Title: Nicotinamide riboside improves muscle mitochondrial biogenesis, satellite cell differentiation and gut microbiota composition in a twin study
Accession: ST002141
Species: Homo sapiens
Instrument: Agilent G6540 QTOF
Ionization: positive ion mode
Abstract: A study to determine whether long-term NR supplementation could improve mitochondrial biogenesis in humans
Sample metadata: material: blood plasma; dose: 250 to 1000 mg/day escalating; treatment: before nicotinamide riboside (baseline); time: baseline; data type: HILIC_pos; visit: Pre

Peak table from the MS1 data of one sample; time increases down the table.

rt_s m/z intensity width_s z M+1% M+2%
6 388.251 5.5e2 8 - - -
7 309.294 5.3e2 9 - - -
7 319.287 4.8e2 5 - - -
7 117.102 1.0e3 9 - - -
8 440.383 6.3e2 8 - - -
8 379.328 4.4e2 5 - - -
8 472.370 4.0e2 6 - - -
9 208.132 5.1e2 8 - - -
9 235.133 4.8e2 7 - - -
9 319.284 4.6e2 10 - - -
10 172.096 5.8e2 6 - - -
10 252.207 5.1e2 6 - - -
10 251.185 5.8e2 4 - - -
11 227.175 1.7e3 7 - - -
11 193.143 9.8e2 5 - - -
11 365.342 6.7e2 12 - - -
12 133.077 7.5e2 15 - - -
12 176.144 5.8e2 10 - - -
12 224.173 5.2e2 5 - - -
12 354.336 4.9e2 11 - - -
12 566.569 4.4e2 18 - - -
12 209.164 8.6e2 10 - - -
12 237.232 8.5e2 18 - - -
12 385.346 5.6e2 4 - - -
12 394.316 4.7e2 5 - - -
12 133.104 4.3e2 5 - - -
13 186.930 6.3e2 10 - - -
13 152.070 5.0e2 7 - - -
13 252.123 4.9e2 7 - - -
13 344.227 5.7e2 7 - - -
13 200.165 5.6e2 9 - - -
13 241.175 4.3e2 3 - - -
13 156.113 4.2e2 6 - - -
15 469.393 1.0e3 20 - - -
15 272.256 5.1e2 12 - - -
15 484.400 4.6e2 7 - - -
15 89.060 4.6e2 10 - - -
15 277.198 6.8e2 9 - - -
15 422.349 6.2e2 12 - - -
15 210.163 6.1e2 4 - - -
15 337.322 6.0e2 13 - - -
15 169.086 4.3e2 2 - - -
16 216.196 5.7e2 11 - - -
16 126.055 5.5e2 4 - - -
16 224.127 4.3e2 10 - - -
16 121.089 4.1e2 4 - - -
17 239.081 6.9e2 11 - - -
17 484.387 5.7e2 4 - - -
17 289.291 5.5e2 12 - - -
17 558.424 5.2e2 7 - - -
17 472.373 5.2e2 4 - - -
17 245.193 4.8e2 9 - - -
17 352.316 4.3e2 8 - - -
17 364.305 8.0e2 12 - - -
17 208.167 5.0e2 12 - - -
17 346.131 4.9e2 9 - - -
18 168.123 8.8e2 15 - - -
18 183.988 8.1e2 12 - - -
18 167.156 4.1e2 7 - - -
18 372.275 6.3e2 14 - - -
18 136.051 5.9e2 7 - - -
18 396.356 5.0e2 9 - - -
18 392.292 4.5e2 7 - - -
18 323.290 4.0e2 4 - - -
19 440.376 6.7e2 7 - - -
19 659.511 6.3e2 9 - - -
19 454.369 6.0e2 10 - - -
19 174.127 5.6e2 4 - - -
19 89.060 5.3e2 6 - - -
19 295.228 4.4e2 6 - - -
20 227.173 1.5e3 9 - - -
20 266.224 9.3e2 9 - - -
20 176.143 5.0e2 5 - - -
20 287.891 4.3e2 7 - - -
20 210.161 6.4e2 9 - - -
20 440.384 5.5e2 8 - - -
20 126.110 5.0e2 14 - - -
20 256.174 4.9e2 7 - - -
21 153.138 4.7e2 18 - - -
21 453.340 4.6e2 6 - - -
21 181.170 6.3e2 4 - - -
21 319.284 5.8e2 8 - - -
21 298.046 4.6e2 5 - - -
21 224.180 4.5e2 4 - - -
21 528.435 4.3e2 4 - - -
22 309.298 7.8e2 5 - - -
22 142.123 4.6e2 4 - - -
22 172.134 4.3e2 5 - - -
22 392.345 4.1e2 7 - - -
22 629.501 4.1e2 12 - - -
23 223.218 5.0e2 4 - - -
23 156.113 4.7e2 4 - - -
23 239.149 1.0e3 3 - - -
23 193.142 9.1e2 10 - - -
23 365.346 5.9e2 10 - - -
23 242.220 4.9e2 3 - - -
23 185.164 4.6e2 10 - - -
24 79.989 6.5e2 15 - - -
25 894.754 2.1e3 2 - - -
25 920.770 1.9e3 2 - - -
26 871.756 1.6e3 2 - - -
26 900.798 1.9e3 2 - - -
27 267.172 2.1e3 2 - - -
27 453.398 1.3e3 16 - - -
27 601.472 1.2e3 5 - - -
28 634.452 2.0e3 2 - - -
28 225.186 2.0e3 4 - - -
28 612.332 1.9e3 3 - - -
28 555.441 1.8e3 3 - - -
28 503.407 1.5e3 2 - - -
28 214.181 1.4e3 3 - - -
28 600.315 1.4e3 3 - - -
28 513.413 1.3e3 7 - - -
28 443.351 9.5e2 2 - - -
28 541.451 2.1e3 5 - - -
28 491.373 2.0e3 2 - - -
28 357.206 2.0e3 7 - - -
28 343.226 1.9e3 4 - - -
28 535.401 1.9e3 2 - - -
28 363.310 1.8e3 6 - - -
28 465.358 1.7e3 3 - - -
28 454.371 1.5e3 4 - - -
28 331.192 1.4e3 3 - - -
28 314.174 1.1e3 2 - - -
28 602.434 1.0e3 5 - - -
29 150.127 1.7e3 5 - - -
29 644.494 1.6e3 6 - - -
29 658.509 1.5e3 12 - - -
29 335.221 1.5e3 5 - - -
29 688.519 1.0e3 6 - - -
29 394.259 1.5e3 4 - - -
29 194.118 1.4e3 5 - - -
29 370.260 1.4e3 2 - - -
29 506.262 1.3e3 2 - - -
29 162.128 1.1e3 10 - - -
30 226.159 1.9e3 10 - - -
30 882.435 1.5e3 5 1 56 -
30 810.411 1.3e3 4 - - -
30 580.298 8.0e2 3 - - -
31 251.186 2.1e3 2 - - -
31 638.337 1.9e3 4 - - -
31 708.345 1.8e3 2 - - -
31 940.473 1.7e3 3 - - -
31 566.283 1.7e3 5 - - -
31 181.133 1.1e3 10 - - -
31 391.284 1.0e3 11 - - -
31 666.335 2.1e3 6 1 51 -
31 336.321 2.0e3 9 - - -
31 754.385 1.8e3 5 - - -
31 710.360 1.6e3 4 - - -
31 227.169 1.5e3 5 - - -
31 766.390 1.5e3 3 - - -
31 172.133 1.3e3 4 - - -
31 678.334 1.2e3 6 - - -
31 433.331 1.1e3 2 - - -
31 494.262 1.0e3 2 - - -
31 351.331 6.9e2 10 - - -
32 796.398 2.2e3 4 1 56 29
32 301.119 2.1e3 3 - - -
32 561.290 1.9e3 2 - - -
32 111.117 1.8e3 4 - - -
32 884.446 1.8e3 4 1 38 -
32 361.199 1.7e3 2 - - -
32 840.425 1.7e3 3 - - -
32 768.398 1.6e3 4 1 42 -
32 838.411 1.5e3 2 - - -
32 417.177 1.4e3 2 - - -
32 968.471 1.4e3 2 - - -
32 1056.524 1.3e3 5 1 54 -
32 1012.500 1.2e3 4 - - -
32 1070.534 1.2e3 3 - - -
32 896.450 1.2e3 2 1 65 -
32 239.150 1.1e3 31 - - -
32 565.567 9.1e2 9 - - -
32 243.132 8.5e2 9 - - -
32 530.281 2.0e3 7 - - -
32 926.459 1.7e3 4 1 54 -
32 970.484 1.6e3 2 1 55 -
32 559.274 1.5e3 2 - - -
32 299.143 1.4e3 2 - - -
32 1200.601 1.3e3 2 - - -
32 510.254 1.2e3 3 - - -
32 364.308 1.1e3 4 - - -
32 391.341 1.1e3 10 - - -
32 826.409 1.0e3 4 - - -
32 1026.513 1.0e3 2 - - -
32 1098.532 9.1e2 4 - - -
32 176.143 7.8e2 6 - - -
32 325.206 6.8e2 5 - - -
33 193.143 2.2e3 3 - - -
33 1028.527 1.9e3 4 1 52 -
33 257.224 1.8e3 5 - - -
33 1014.508 1.4e3 5 - - -
33 1158.590 1.4e3 4 1 63 -
33 854.436 1.1e3 4 - - -
33 1156.573 1.1e3 4 - - -
33 1100.549 8.5e2 8 - - -
33 1330.662 8.0e2 4 - - -
34 278.190 2.0e3 6 - - -
34 712.343 1.7e3 3 - - -
34 1142.562 1.1e3 3 1 53 99
34 170.119 1.0e3 7 - - -
34 143.117 1.0e3 10 - - -
34 208.134 8.7e2 6 - - -
34 998.487 7.7e2 6 - - -
34 239.083 7.5e2 7 - - -
34 738.362 6.2e2 4 - - -
34 214.181 5.8e2 7 - - -
34 500.270 1.3e3 2 - - -
34 337.145 9.1e2 6 - - -
34 870.438 6.1e2 3 - - -
34 1230.609 5.7e2 3 - - -
34 928.472 4.7e2 4 - - -
34 912.455 4.7e2 6 - - -
35 532.297 1.3e3 3 - - -
35 155.117 9.1e2 7 - - -
35 1288.653 8.5e2 4 - - -
35 133.076 8.4e2 3 - - -
35 914.460 7.7e2 6 - - -
35 517.420 6.7e2 4 - - -
35 1274.636 6.4e2 4 - - -
35 984.499 6.1e2 3 - - -
35 1114.561 5.6e2 3 - - -
35 234.097 5.1e2 5 - - -
35 123.098 1.6e3 12 - - -
35 1116.575 1.1e3 4 - - -
35 868.429 7.4e2 7 - - -
35 213.195 6.0e2 6 - - -
36 210.222 1.5e3 2 - - -
36 582.248 1.4e3 4 - - -
36 581.240 1.1e3 6 - - -
36 243.287 1.1e3 10 - - -
36 615.247 9.7e2 7 - - -
36 203.064 9.2e2 9 - - -
36 1246.638 8.0e2 2 - - -
36 337.328 6.9e2 4 - - -
36 559.452 5.7e2 4 - - -
36 1188.600 5.3e2 3 - - -
37 428.376 1.1e3 7 - - -
37 503.320 1.0e3 3 - - -
37 688.520 6.3e2 6 - - -
37 72.044 5.4e2 3 - - -
37 131.929 4.8e2 2 - - -
37 139.123 1.5e3 12 - - -
37 328.198 1.3e3 2 - - -
37 201.160 1.1e3 2 - - -
37 599.254 1.0e3 4 - - -
37 289.294 9.3e2 5 - - -
37 141.112 8.2e2 6 - - -
37 251.185 6.7e2 4 - - -
37 256.173 6.7e2 5 - - -
37 201.103 6.4e2 3 - - -
37 277.196 6.0e2 5 - - -
37 255.207 5.7e2 4 - - -
38 923.014 1.4e3 12 - - -
38 707.492 8.8e2 6 - - -
38 956.468 6.0e2 7 - - -
38 659.513 5.8e2 6 - - -
38 200.165 5.8e2 4 - - -
38 746.558 4.3e2 2 - - -
39 902.698 1.7e3 2 1 54 -
39 285.296 1.1e3 11 - - -
39 316.320 8.6e2 9 - - -
39 280.241 6.0e2 4 - - -
39 601.474 4.1e2 3 - - -
39 194.118 1.3e3 4 - - -
39 178.159 1.3e3 2 - - -
39 900.681 1.1e3 2 - - -
39 228.232 9.6e2 4 - - -
39 1044.519 6.5e2 4 - - -
40 615.485 8.4e2 4 - - -
42 300.202 1.8e3 6 - - -
42 166.064 1.6e3 3 - - -
42 322.180 1.5e3 6 - - -
42 496.341 1.1e3 3 - - -
42 1582.607 9.0e2 2 - - -
43 1165.313 2.1e3 2 - - -
43 126.092 1.9e3 2 - - -
43 422.328 1.6e3 3 - - -
43 850.589 1.4e3 5 1 48 -
43 1176.312 1.2e3 2 2 98 -
43 1179.330 9.0e2 5 - - -
43 1188.311 8.1e2 4 2 119 -
43 798.035 5.0e2 4 - - -
43 564.358 1.9e3 3 - - -
43 874.571 1.3e3 5 1 64 -
43 860.511 1.1e3 7 - - -
43 89.060 8.2e2 4 - - -
43 1202.323 6.4e2 5 - - -
43 800.039 6.2e2 4 - - -
43 1192.324 4.9e2 3 - - -
44 836.544 2.1e3 5 1 60 -
44 464.385 1.9e3 4 - - -
44 866.589 1.5e3 5 - - -
44 738.541 9.7e2 4 - - -
44 852.609 8.1e2 5 - - -
44 1200.812 5.9e2 4 - - -
45 172.133 1.9e3 2 - - -
45 848.562 1.8e3 6 1 45 -
45 206.139 1.4e3 2 - - -
45 599.389 1.4e3 2 - - -
45 844.528 1.4e3 8 - - -
45 213.099 1.1e3 5 - - -
45 859.494 1.1e3 7 - - -
45 868.602 1.0e3 3 - - -
45 150.128 9.7e2 7 - - -
45 882.495 8.8e2 9 - - -
45 1483.087 8.0e2 2 - - -
45 822.630 1.4e3 4 - - -
45 702.532 1.2e3 9 - - -
45 876.493 9.0e2 10 - - -
45 864.568 8.4e2 5 - - -
46 821.549 2.1e3 2 - - -
46 700.527 2.0e3 3 - - -
46 300.290 1.8e3 3 - - -
46 177.103 9.0e2 7 - - -
46 862.535 8.3e2 2 - - -
46 884.506 8.1e2 4 - - -
46 615.488 6.9e2 12 - - -
46 688.518 5.1e2 2 - - -
46 848.466 1.7e3 10 1 59 73
46 738.507 1.5e3 2 1 38 -
46 331.094 1.4e3 3 - - -
46 872.557 1.1e3 10 - - -
46 852.534 8.8e2 8 1 58 -
46 886.529 6.9e2 10 - - -
46 213.141 5.5e2 7 - - -
47 874.476 8.8e2 9 1 58 -
47 333.300 7.9e2 13 - - -
47 803.544 4.2e2 4 - - -
48 244.191 1.7e3 18 - - -
48 226.180 1.2e3 4 - - -
48 688.453 8.9e2 4 - - -
48 243.134 7.9e2 7 - - -
48 884.519 7.4e2 6 - - -
48 164.074 6.5e2 5 - - -
48 441.788 6.1e2 2 - - -
48 257.223 6.0e2 15 - - -
48 195.185 5.7e2 8 - - -
48 878.498 5.0e2 7 - - -
48 290.285 4.7e2 5 - - -
48 155.119 4.2e2 6 - - -
48 105.954 2.0e3 18 - - -
48 716.526 2.0e3 6 1 58 -
48 416.352 1.3e3 2 - - -
48 537.536 1.1e3 18 - - -
48 336.322 1.0e3 5 - - -
48 532.439 1.0e3 11 - - -
48 515.413 8.8e2 13 - - -
48 325.198 8.2e2 12 - - -
48 440.380 7.6e2 7 - - -
48 322.287 7.1e2 11 - - -
49 428.338 1.2e3 18 - - -
49 337.143 1.0e3 20 - - -
49 262.254 8.4e2 12 - - -
49 180.139 7.6e2 4 - - -
49 722.518 6.6e2 5 - - -
49 636.424 6.0e2 7 - - -
49 428.382 5.9e2 20 - - -
49 157.139 5.8e2 9 - - -
49 243.207 4.6e2 8 - - -
50 257.176 1.1e3 4 - - -
50 226.184 1.0e3 7 - - -
50 425.368 9.9e2 9 - - -
50 872.466 8.0e2 10 - - -
50 203.064 7.1e2 13 - - -
50 237.232 5.6e2 19 - - -
50 386.290 2.1e3 4 1 32 -
50 128.071 5.9e2 8 - - -
50 660.424 5.7e2 4 - - -
50 309.296 4.9e2 14 - - -
51 288.290 2.0e3 11 - - -
51 483.408 1.7e3 21 - - -
51 364.247 8.1e2 6 - - -
51 137.115 6.0e2 3 - - -
51 256.263 4.4e2 7 - - -
51 364.341 1.8e3 19 - - -
51 490.352 1.8e3 4 1 47 -
51 399.358 1.4e3 3 - - -
51 194.119 1.2e3 9 - - -
51 870.543 9.5e2 10 - - -
51 240.149 9.0e2 5 - - -
51 633.256 8.9e2 5 1 58 -
51 682.363 8.8e2 4 - - -
51 199.130 8.6e2 9 - - -
51 384.275 7.8e2 4 - - -
52 391.283 8.6e2 11 - - -
52 565.566 8.4e2 16 - - -
52 541.449 7.5e2 20 - - -
52 352.313 4.8e2 7 - - -
52 172.097 4.7e2 8 - - -
53 138.091 2.1e3 2 - - -
53 444.368 1.6e3 3 - - -
53 466.355 1.0e3 3 - - -
53 299.140 6.1e2 8 - - -
53 196.144 5.1e2 10 - - -
53 464.336 4.9e2 5 - - -
53 896.463 4.8e2 6 - - -
53 111.092 4.5e2 4 - - -
53 166.086 4.3e2 5 - - -
